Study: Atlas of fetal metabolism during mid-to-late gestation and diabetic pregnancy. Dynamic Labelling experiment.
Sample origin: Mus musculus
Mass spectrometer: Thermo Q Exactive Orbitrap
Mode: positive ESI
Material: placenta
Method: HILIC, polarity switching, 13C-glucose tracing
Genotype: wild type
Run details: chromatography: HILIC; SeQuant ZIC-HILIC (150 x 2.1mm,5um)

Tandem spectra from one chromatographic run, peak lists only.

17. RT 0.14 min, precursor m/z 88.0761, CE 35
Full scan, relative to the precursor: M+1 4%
mass/charge  rel_int
88.076  100
70.066  25

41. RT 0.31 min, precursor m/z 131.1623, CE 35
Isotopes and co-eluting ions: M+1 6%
mass/charge  rel_int
131.163  100
101.717  6
55.055  5
56.721  5

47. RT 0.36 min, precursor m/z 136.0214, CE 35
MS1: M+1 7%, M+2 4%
mass/charge  rel_int
136.021  100
108.915  3
63.986  3

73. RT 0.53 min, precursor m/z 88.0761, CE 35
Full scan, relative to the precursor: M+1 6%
mass/charge  rel_int
88.076  100
70.066  24
71.089  1

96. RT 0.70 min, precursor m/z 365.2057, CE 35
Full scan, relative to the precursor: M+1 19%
mass/charge  rel_int
193.134  100
103.039  6
279.163  4
90.994  4

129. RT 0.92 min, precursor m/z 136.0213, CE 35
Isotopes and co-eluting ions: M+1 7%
mass/charge  rel_int
136.022  100
91.055  5

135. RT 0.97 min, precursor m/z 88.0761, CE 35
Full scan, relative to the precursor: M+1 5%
mass/charge  rel_int
88.076  100
70.066  23

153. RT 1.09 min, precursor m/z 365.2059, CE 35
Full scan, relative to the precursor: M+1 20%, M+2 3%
mass/charge  rel_int
193.134  100
103.039  6
316.642  5
165.138  4
219.720  4
148.801  4
71.144  4
287.396  4
101.302  4
50.867  3

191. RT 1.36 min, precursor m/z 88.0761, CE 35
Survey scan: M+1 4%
mass/charge  rel_int
88.076  100
70.066  25
73.587  1
85.310  1

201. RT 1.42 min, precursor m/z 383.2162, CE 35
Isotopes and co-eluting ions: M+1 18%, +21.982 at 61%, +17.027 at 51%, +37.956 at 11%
mass/charge  rel_int
193.133  100
313.178  8
145.086  6
103.039  5
165.139  4

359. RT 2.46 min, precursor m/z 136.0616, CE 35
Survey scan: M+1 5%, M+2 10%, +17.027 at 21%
mass/charge  rel_int
136.062  100
73.067  3

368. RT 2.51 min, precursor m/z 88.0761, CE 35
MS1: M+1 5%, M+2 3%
mass/charge  rel_int
72.081  100
70.066  9
51.966  4
52.961  4

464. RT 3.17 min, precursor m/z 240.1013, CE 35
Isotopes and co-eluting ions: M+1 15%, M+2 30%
mass/charge  rel_int
240.102  100
194.137  1

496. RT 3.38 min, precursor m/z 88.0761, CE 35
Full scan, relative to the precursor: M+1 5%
mass/charge  rel_int
72.081  100
70.066  6
68.933  4
74.981  4

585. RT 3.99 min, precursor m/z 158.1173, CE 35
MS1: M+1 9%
mass/charge  rel_int
158.117  100
158.090  1
158.145  1
158.138  1

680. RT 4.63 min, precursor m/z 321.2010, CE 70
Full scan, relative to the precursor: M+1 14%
mass/charge  rel_int
85.029  100
60.081  6

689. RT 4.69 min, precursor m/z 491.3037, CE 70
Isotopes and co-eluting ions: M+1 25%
mass/charge  rel_int
140.068  100
74.097  30
114.089  7

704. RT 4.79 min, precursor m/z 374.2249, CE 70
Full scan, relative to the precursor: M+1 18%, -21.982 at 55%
mass/charge  rel_int
140.068  100
74.097  57
114.089  14

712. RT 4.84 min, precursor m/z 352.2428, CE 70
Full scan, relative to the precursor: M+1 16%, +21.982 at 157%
mass/charge  rel_int
118.086  100
58.066  8
59.074  5

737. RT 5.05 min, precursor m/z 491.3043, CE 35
mass/charge  rel_int
128.954  100
140.069  88
252.193  65
336.856  59
458.819  55
77.934  55

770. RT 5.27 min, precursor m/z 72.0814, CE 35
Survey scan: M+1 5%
mass/charge  rel_int
72.081  100
57.058  25
56.050  2

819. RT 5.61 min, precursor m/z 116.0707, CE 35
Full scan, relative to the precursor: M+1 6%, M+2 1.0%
mass/charge  rel_int
70.066  100
116.071  32

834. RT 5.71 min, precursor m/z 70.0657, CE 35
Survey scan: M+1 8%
mass/charge  rel_int
70.066  100
68.050  2

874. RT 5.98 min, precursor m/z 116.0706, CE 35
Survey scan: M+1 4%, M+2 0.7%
mass/charge  rel_int
70.066  100
116.071  30

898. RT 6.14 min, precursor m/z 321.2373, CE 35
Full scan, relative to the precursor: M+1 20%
mass/charge  rel_int
160.133  100
101.060  4
162.112  3
60.081  3

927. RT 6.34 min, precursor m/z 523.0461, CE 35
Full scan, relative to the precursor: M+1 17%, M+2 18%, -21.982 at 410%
mass/charge  rel_int
148.004  100
189.030  4

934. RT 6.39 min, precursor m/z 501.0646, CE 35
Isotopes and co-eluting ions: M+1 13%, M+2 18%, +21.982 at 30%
mass/charge  rel_int
126.022  100
251.036  3
167.048  2

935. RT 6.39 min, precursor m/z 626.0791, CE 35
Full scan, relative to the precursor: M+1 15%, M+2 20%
mass/charge  rel_int
126.022  100
251.036  20
167.049  3

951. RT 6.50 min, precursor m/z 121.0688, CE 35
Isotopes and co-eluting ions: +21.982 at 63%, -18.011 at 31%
mass/charge  rel_int
91.237  100
81.070  60
70.320  31
73.530  28
74.015  28
71.385  26
51.787  25

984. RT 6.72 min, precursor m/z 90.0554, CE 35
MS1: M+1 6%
mass/charge  rel_int
72.081  100
90.055  12
70.066  10
81.957  4

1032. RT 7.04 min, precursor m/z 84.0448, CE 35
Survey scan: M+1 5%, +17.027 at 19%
mass/charge  rel_int
84.045  100
56.050  5

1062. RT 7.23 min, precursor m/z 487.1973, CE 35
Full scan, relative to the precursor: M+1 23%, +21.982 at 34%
mass/charge  rel_int
104.107  100
258.110  37
186.106  7
184.073  5
125.000  4
86.097  3

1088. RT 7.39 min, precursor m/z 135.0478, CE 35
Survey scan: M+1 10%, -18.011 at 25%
mass/charge  rel_int
74.024  100
76.028  87
88.040  67
105.139  49
90.044  45
130.822  41

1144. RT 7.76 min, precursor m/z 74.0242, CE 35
mass/charge  rel_int
58.066  100
54.024  95
53.628  86
57.356  86
60.948  75
51.491  66

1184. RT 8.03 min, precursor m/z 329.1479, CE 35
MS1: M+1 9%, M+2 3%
mass/charge  rel_int
212.095  100
118.061  9
98.984  2

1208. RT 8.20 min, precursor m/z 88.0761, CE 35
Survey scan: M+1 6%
mass/charge  rel_int
72.081  100
70.066  8
77.468  4
51.948  3
54.182  3
53.123  3

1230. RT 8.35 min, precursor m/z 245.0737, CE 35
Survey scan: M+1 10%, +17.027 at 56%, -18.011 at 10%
mass/charge  rel_int
245.075  100
125.108  15
85.029  9
111.934  8

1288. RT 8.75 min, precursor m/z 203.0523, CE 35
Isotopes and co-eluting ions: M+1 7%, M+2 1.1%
mass/charge  rel_int
203.053  100
113.062  5
200.195  5
164.958  5
133.952  4
89.972  4

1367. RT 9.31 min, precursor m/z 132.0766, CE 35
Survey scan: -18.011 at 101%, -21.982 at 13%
mass/charge  rel_int
90.055  100
132.076  92
86.061  28
91.055  11
79.962  10

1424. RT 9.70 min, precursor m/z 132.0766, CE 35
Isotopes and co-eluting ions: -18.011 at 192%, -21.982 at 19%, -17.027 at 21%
mass/charge  rel_int
90.055  100
132.077  68
51.016  17

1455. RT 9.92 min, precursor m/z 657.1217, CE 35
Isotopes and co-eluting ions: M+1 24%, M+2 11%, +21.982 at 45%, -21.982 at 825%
mass/charge  rel_int
301.041  100
318.067  99
189.025  99
300.057  97
384.026  96
350.039  77
254.985  74
352.055  44
223.013  42
399.039  41
225.025  35
328.056  35
120.004  34
332.027  33

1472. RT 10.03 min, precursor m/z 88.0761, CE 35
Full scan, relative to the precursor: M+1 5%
mass/charge  rel_int
88.076  100
70.066  27
73.076  1

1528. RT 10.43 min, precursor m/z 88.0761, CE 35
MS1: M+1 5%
mass/charge  rel_int
88.076  100
70.066  27

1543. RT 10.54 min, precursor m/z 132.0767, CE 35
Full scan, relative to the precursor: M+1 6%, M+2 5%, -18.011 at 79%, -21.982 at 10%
mass/charge  rel_int
90.055  100
132.077  63
86.061  21
84.899  13
82.976  11

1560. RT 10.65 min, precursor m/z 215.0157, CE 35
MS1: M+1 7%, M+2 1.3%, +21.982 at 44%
mass/charge  rel_int
215.016  100
172.802  28
72.992  23

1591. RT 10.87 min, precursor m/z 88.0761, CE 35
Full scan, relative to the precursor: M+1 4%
mass/charge  rel_int
88.076  100
70.066  23

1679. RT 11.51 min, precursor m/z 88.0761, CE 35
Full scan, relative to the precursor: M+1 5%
mass/charge  rel_int
88.076  100
70.066  23

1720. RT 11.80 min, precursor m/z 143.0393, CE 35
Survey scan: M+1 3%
mass/charge  rel_int
120.024  100
143.040  74
97.008  16
102.013  8
68.080  4
73.982  4
83.113  4
95.973  4

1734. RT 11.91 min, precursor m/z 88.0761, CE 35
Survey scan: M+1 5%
mass/charge  rel_int
88.076  100
70.066  26

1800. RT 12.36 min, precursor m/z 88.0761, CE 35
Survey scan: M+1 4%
mass/charge  rel_int
88.076  100
70.066  26
54.970  1

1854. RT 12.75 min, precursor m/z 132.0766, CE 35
mass/charge  rel_int
90.055  100
132.077  48
52.054  24

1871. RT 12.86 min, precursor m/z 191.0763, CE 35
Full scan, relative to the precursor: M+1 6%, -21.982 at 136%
mass/charge  rel_int
191.077  100
84.081  11
130.086  4
59.999  1
60.975  1

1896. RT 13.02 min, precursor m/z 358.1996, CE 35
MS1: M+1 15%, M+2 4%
mass/charge  rel_int
212.095  100

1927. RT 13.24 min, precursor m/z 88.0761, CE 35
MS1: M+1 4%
mass/charge  rel_int
88.076  100
70.066  26

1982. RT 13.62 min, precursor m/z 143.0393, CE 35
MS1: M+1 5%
mass/charge  rel_int
120.024  100
143.039  79
97.008  18
102.013  8
97.101  3
69.925  3
72.102  2
117.147  2
91.117  2

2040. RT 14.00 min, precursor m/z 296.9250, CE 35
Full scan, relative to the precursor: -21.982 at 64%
mass/charge  rel_int
278.915  100
296.927  26
128.954  20
218.940  13
233.283  13

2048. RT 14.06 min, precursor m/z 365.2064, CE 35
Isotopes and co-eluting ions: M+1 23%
mass/charge  rel_int
193.133  100
251.272  5
174.990  5
136.838  5

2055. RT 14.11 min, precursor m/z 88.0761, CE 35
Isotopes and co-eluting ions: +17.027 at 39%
mass/charge  rel_int
88.076  100
70.066  22
58.066  1

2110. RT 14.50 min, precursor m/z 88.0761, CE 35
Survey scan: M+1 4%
mass/charge  rel_int
88.076  100
70.066  23

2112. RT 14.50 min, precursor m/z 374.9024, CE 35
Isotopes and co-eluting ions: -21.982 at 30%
mass/charge  rel_int
91.238  100
144.383  82
83.357  82
236.147  78
77.656  73
196.059  72
59.041  69
94.712  67
59.236  64
53.140  60
58.142  59

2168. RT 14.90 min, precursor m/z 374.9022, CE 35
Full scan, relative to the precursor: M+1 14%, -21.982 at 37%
mass/charge  rel_int
367.457  100
205.410  98
125.665  90
67.894  82
119.693  80
57.274  70

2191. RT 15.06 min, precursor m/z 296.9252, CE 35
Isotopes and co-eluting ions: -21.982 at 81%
mass/charge  rel_int
278.915  100
296.928  23
233.823  16
145.052  16

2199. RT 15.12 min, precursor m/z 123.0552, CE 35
mass/charge  rel_int
123.055  100
81.070  34
97.104  17

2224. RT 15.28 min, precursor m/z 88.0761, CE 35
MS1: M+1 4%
mass/charge  rel_int
88.076  100
70.066  25
56.968  1

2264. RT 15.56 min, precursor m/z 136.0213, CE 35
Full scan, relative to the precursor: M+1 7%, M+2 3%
mass/charge  rel_int
136.021  100
66.988  3
72.935  3

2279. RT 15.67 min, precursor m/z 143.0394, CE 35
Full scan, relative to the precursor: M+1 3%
mass/charge  rel_int
120.024  100
143.040  79
97.008  13
102.013  6
78.997  3

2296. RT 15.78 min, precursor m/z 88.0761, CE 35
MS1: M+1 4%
mass/charge  rel_int
88.076  100
70.066  24

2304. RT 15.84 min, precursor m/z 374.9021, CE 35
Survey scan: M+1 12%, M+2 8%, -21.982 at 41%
mass/charge  rel_int
299.985  100
166.915  93
116.001  83
136.099  78

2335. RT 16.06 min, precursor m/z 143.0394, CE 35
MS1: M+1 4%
mass/charge  rel_int
120.024  100
143.039  75
97.008  15
102.013  6
78.997  3

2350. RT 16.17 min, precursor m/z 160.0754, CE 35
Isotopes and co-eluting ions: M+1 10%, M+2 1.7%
mass/charge  rel_int
103.039  100
60.081  58
116.922  36
137.860  35
107.898  32

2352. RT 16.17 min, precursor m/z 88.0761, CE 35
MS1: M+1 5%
mass/charge  rel_int
88.076  100
70.066  28
50.080  1
64.930  1

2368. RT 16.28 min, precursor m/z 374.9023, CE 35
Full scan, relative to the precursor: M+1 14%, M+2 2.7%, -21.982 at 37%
mass/charge  rel_int
338.883  100
180.187  41
144.122  41
78.012  40
109.145  37

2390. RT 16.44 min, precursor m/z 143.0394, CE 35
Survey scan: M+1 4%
mass/charge  rel_int
120.024  100
143.040  76
97.008  13
102.013  6
78.998  2

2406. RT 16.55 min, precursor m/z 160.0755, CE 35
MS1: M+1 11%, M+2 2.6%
mass/charge  rel_int
103.040  100
156.945  38
60.082  33
111.952  30
73.046  30

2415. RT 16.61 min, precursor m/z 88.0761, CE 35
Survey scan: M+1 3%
mass/charge  rel_int
88.076  100
70.066  27
65.265  1
64.872  1

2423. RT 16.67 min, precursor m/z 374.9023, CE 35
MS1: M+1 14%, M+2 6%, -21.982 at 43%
mass/charge  rel_int
338.882  100
365.431  62
249.708  56
225.152  48
89.198  47
71.320  46
64.765  42
52.088  41

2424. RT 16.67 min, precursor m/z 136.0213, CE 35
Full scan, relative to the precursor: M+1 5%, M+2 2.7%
mass/charge  rel_int
136.021  100
85.063  5

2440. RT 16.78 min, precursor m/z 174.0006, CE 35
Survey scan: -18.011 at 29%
mass/charge  rel_int
174.001  100
106.637  68
74.160  68
51.725  61
50.721  55

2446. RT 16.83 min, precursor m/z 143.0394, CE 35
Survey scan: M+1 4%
mass/charge  rel_int
120.024  100
143.040  74
97.008  12
102.013  7
78.998  4

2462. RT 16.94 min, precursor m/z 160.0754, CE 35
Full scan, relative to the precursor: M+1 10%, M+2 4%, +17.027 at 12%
mass/charge  rel_int
103.039  100
60.081  43
98.089  34
78.679  31
51.613  30

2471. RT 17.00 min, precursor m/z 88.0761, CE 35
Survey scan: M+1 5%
mass/charge  rel_int
88.076  100
70.066  31
50.946  1
59.906  1

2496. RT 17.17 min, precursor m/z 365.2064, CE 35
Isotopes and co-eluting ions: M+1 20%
mass/charge  rel_int
193.133  100
295.164  6
103.039  6
209.970  5

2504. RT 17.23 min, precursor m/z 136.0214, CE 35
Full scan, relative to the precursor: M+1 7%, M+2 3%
mass/charge  rel_int
136.021  100
103.340  4
61.905  3
51.183  3

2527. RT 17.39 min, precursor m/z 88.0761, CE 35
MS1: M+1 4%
mass/charge  rel_int
88.076  100
70.066  26
64.022  1
51.960  1

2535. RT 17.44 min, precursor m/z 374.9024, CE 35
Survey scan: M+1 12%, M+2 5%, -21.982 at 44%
mass/charge  rel_int
338.883  100
371.047  85
272.955  76
194.199  70

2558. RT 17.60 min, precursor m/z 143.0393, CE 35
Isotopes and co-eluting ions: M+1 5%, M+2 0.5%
mass/charge  rel_int
120.024  100
143.040  76
97.008  15
102.013  6

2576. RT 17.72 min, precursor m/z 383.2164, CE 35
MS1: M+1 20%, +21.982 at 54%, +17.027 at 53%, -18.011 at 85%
mass/charge  rel_int
193.134  100
313.178  8
278.878  4
103.040  4
70.887  4

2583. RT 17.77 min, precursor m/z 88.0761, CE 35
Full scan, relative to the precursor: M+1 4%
mass/charge  rel_int
88.076  100
70.066  26

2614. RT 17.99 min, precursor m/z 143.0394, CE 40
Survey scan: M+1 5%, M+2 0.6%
mass/charge  rel_int
120.024  100
143.040  69
97.008  22
102.013  5
78.997  4

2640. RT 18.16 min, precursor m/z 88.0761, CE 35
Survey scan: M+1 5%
mass/charge  rel_int
88.076  100
70.066  24

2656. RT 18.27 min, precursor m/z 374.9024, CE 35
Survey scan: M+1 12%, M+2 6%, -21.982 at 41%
mass/charge  rel_int
338.881  100
91.238  72
175.543  69
86.700  67
238.793  62
59.270  59
70.575  58
76.143  57
63.293  52
